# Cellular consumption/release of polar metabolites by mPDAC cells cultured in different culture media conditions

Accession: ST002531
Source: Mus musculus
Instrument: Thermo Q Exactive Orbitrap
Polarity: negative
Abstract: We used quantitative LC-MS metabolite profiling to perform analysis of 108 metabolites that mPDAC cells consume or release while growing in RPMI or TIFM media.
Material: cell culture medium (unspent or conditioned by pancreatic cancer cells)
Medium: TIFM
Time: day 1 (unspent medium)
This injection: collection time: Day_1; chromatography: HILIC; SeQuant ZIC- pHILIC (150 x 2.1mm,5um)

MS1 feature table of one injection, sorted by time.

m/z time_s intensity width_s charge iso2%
165.060 617 2.5e4 8 - -
171.068 617 2.5e4 19 - -
242.105 617 2.3e4 12 - -
219.067 618 1.7e5 11 - -
150.024 618 1.7e5 7 - -
208.085 618 9.9e4 19 - -
284.953 618 9.8e4 7 - -
219.040 618 9.5e4 6 - -
397.992 618 9.0e4 7 - -
331.129 618 8.9e4 8 - -
291.051 618 8.3e4 8 - -
403.008 618 6.5e4 7 - -
80.966 618 6.5e4 46 - -
238.130 618 5.9e4 15 - -
362.930 618 5.8e4 7 - -
188.094 618 5.4e4 13 - -
381.103 618 4.8e4 7 - -
326.030 618 4.3e4 7 - -
293.045 618 4.1e4 16 - -
109.050 618 3.5e4 7 - -
256.238 618 3.4e4 13 - -
166.959 618 3.1e4 19 - -
172.021 618 2.9e4 6 - -
227.080 618 2.7e4 12 - -
74.994 618 2.1e4 33 - -
170.998 620 2.0e5 21 - -
317.098 620 1.7e5 13 - -
326.112 620 1.4e5 7 - -
146.061 620 1.2e5 11 - -
129.039 620 9.6e4 7 - -
159.481 620 9.1e4 27 - -
271.062 620 8.1e4 8 - -
216.030 620 8.0e4 6 - -
465.160 620 6.7e4 8 - -
290.140 620 6.0e4 14 - -
250.079 620 5.8e4 11 - -
159.422 620 5.8e4 11 - -
78.036 620 5.5e4 11 - -
668.027 620 4.9e4 6 - -
130.088 620 4.7e4 22 - -
